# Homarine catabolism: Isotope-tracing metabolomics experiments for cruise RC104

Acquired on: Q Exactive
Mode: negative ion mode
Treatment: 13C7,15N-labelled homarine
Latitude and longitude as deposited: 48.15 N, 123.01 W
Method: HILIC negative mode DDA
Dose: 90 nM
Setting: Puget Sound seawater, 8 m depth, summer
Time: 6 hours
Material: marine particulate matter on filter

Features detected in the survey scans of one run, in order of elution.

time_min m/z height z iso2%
23.52 255.2325 2.1e5 - -
23.52 61.0008 1.7e5 - -
23.52 61.1149 1.3e5 - -
23.58 107.0238 1.2e6 - -
23.58 131.0351 4.0e5 - -
23.59 85.0030 2.1e5 - -
23.59 162.0298 1.1e5 - -
23.64 140.9644 8.7e5 - -
23.69 74.0234 6.3e5 - -
23.69 156.9421 3.6e5 - -
23.69 142.9620 1.3e5 - -
23.70 94.9917 9.1e5 - -
23.70 61.0168 1.8e5 - -
23.72 153.0294 1.8e5 - -
23.72 181.9580 1.7e5 - -
23.76 61.1149 2.6e5 - -
23.76 135.0188 2.3e5 - -
23.78 127.0500 3.2e5 - -
23.78 189.0773 2.4e5 - -
23.78 176.0456 2.1e5 - -
23.80 200.9565 1.3e5 - -
23.81 246.9295 8.3e5 - -
23.81 131.0351 3.4e5 - -
23.83 155.0451 1.8e5 - -
23.85 61.0167 2.8e5 - -
23.86 222.9143 2.6e5 - -
23.88 180.9572 1.2e6 - -
23.89 135.0187 3.2e5 - -
23.89 247.9302 1.2e5 - -
23.89 141.9652 1.2e5 - -
23.91 129.0293 2.5e5 - -
23.91 176.0455 2.1e5 - -
23.93 160.0619 1.3e5 - -
23.95 248.9270 1.5e5 - -
23.95 61.0358 1.3e5 - -
23.96 312.9015 3.9e5 1 -
23.97 65.0132 2.6e6 - -
23.97 65.9972 1.1e6 - -
23.97 98.0346 3.2e5 - -
24.00 100.9979 5.0e5 - -
24.00 61.0005 4.6e5 - -
24.00 182.9547 1.8e5 - -
24.00 213.0733 1.7e5 - -
24.00 92.0128 1.5e5 - -
24.02 266.9289 1.2e5 - -
24.04 61.0166 3.7e5 - -
24.05 262.9072 2.2e5 - -
24.05 484.8380 1.2e5 - -
24.09 122.0347 2.6e6 - -
24.09 153.0294 2.6e5 - -
24.11 131.0351 4.5e5 - -
24.13 378.8732 1.5e5 - -
24.13 174.0664 1.4e5 - -
24.13 394.8506 1.4e5 - -
24.13 304.9010 1.2e5 - -
24.16 137.0345 1.2e6 - -
24.16 337.8870 1.4e5 - -
24.16 99.9765 1.2e5 - -
24.16 172.0619 1.2e5 - -
24.17 123.0187 7.4e5 - -
24.17 357.3855 1.7e5 - -
24.17 201.0774 1.6e5 - -
24.19 122.0347 3.1e6 - -
24.19 191.0566 4.0e5 - -
24.19 162.0298 3.0e5 - -
24.19 176.0569 1.5e5 - -
24.19 213.0728 1.4e5 - -
24.21 65.9972 1.2e6 - -
24.21 61.1150 3.9e5 - -
24.21 390.3714 1.3e5 - -
24.22 65.0132 3.2e6 - -
24.22 106.0159 1.4e5 - -
24.22 458.8582 1.2e5 - -
24.24 390.8698 1.5e5 - -
24.26 61.1150 4.6e5 - -
24.26 141.0004 1.2e5 - -
24.27 65.9972 1.5e6 - -
24.27 71.0124 1.8e5 - -
24.27 508.8471 1.3e5 - -
24.27 87.0438 1.1e5 - -
24.29 99.0187 1.8e6 - -
24.29 716.7875 1.6e5 - -
24.29 148.0141 1.5e5 - -
24.29 304.9011 1.3e5 - -
24.29 151.0138 1.3e5 - -
24.29 200.0571 1.3e5 - -
24.29 610.8227 1.3e5 - -
24.29 686.2763 1.3e5 - -
24.29 171.0401 1.2e5 - -
24.32 337.3892 1.6e5 - -
24.32 732.0924 1.3e5 - -
24.33 442.8525 3.4e5 - -
24.33 685.7888 1.3e5 - -
24.33 463.3501 1.2e5 - -
24.34 601.8009 1.9e5 - -
24.34 190.0726 1.9e5 - -
24.36 95.0237 2.2e6 - -
24.36 213.0740 2.2e5 - -
24.36 223.0829 1.6e5 - -
24.36 410.3675 1.4e5 - -
24.38 420.8637 2.4e5 - -
24.38 165.0295 1.9e5 - -
24.38 73.0282 1.4e5 - -
24.38 163.0503 1.2e5 - -
24.38 165.0772 1.2e5 - -
24.39 417.8552 1.4e5 - -
24.41 450.8413 1.6e5 - -
24.41 304.4033 1.4e5 - -
24.41 739.2586 1.2e5 - -
24.42 82.0285 1.7e6 - -
24.42 515.8306 3.0e5 - -
24.42 663.8054 2.3e5 - -
24.42 61.0361 1.8e5 - -
24.42 696.7695 1.5e5 - -
24.42 130.0134 1.2e5 - -
24.44 184.9671 3.5e6 - -
24.44 206.9492 1.0e6 - -
24.44 164.0455 8.2e5 - -
24.44 325.9037 1.8e5 - -
24.44 218.0678 1.4e5 - -
24.44 80.0241 1.3e5 - -
24.45 401.8704 1.3e6 - -
24.45 507.8350 3.9e5 - -
24.45 336.8946 3.4e5 - -
24.45 789.4030 2.1e5 - -
24.45 486.8541 1.3e5 - -
24.45 886.7242 1.2e5 - -
24.47 560.8164 1.4e5 - -
24.48 65.9972 1.4e6 - -
24.48 153.0295 4.8e5 - -
24.48 217.9391 2.8e5 - -
24.48 375.3752 2.7e5 - -
24.48 760.7500 2.0e5 - -
24.48 144.0291 1.6e5 - -
24.48 131.0450 1.4e5 - -
24.48 101.0231 1.3e5 - -
24.48 705.7968 1.3e5 - -
24.48 216.0884 1.2e5 - -
24.49 683.4391 2.3e5 - -
24.49 557.8411 1.8e5 - -
24.49 232.0836 1.4e5 - -
24.49 489.8532 1.4e5 - -
24.49 174.0664 1.3e5 - -
24.51 652.8143 1.7e5 - -
24.51 91.0207 1.1e5 - -
24.52 75.0074 1.8e6 - -
24.52 61.1150 3.9e5 - -
24.52 291.8950 2.8e5 - -
24.52 196.0720 1.6e5 - -
24.52 813.7318 1.3e5 - -
24.52 138.0379 1.2e5 - -
24.53 718.7606 1.7e6 - -
24.53 389.8767 8.0e5 - -
24.53 431.8677 5.1e5 - -
24.53 579.8232 3.3e5 - -
24.53 61.0170 2.6e5 - -
24.53 568.8127 2.4e5 - -
24.53 614.8002 2.2e5 - -
24.53 877.7062 2.0e5 - -
24.54 559.8138 1.5e6 - -
24.54 738.7557 6.1e5 - -
24.54 560.3157 2.6e5 - -
24.54 473.8590 2.3e5 - -
24.54 826.7293 1.9e5 - -
24.54 495.8410 1.8e5 - -
24.54 135.0382 1.6e5 - -
24.54 112.0140 1.5e5 - -
24.54 115.0388 1.4e5 - -
24.54 164.9771 1.4e5 - -
24.54 103.0023 1.1e5 - -
24.56 347.8855 1.1e7 - -
24.56 65.9972 1.5e6 - -
24.56 368.3834 8.9e5 - -
24.56 112.0027 3.6e5 - -
24.56 666.2804 2.4e5 2 -
24.56 694.8057 2.1e5 - -
24.56 674.7963 2.0e5 - -
24.56 696.7782 1.8e5 - -
24.56 621.7954 1.5e5 - -
24.56 168.9721 1.4e5 - -
24.58 612.7961 5.8e6 - -
24.58 140.9770 1.5e6 - -
24.58 312.9141 1.0e6 - -
24.58 378.8857 9.4e5 - -
24.58 453.8498 9.4e5 - -
24.58 401.3693 8.5e5 - -
24.58 61.0004 3.9e5 - -
24.58 621.8142 3.9e5 - -
24.58 526.8408 3.8e5 - -
24.58 601.8047 3.5e5 - -
24.58 205.9652 2.8e5 - -
24.58 462.8681 2.8e5 - -
24.58 61.0168 2.6e5 - -
24.58 897.7030 1.4e5 - -
24.58 758.7781 1.2e5 - -
24.59 824.7248 3.1e6 - -
24.59 526.8280 5.4e5 - -
24.59 441.8635 3.9e5 - -
24.59 791.7377 3.9e5 - -
24.59 442.8645 2.7e5 - -
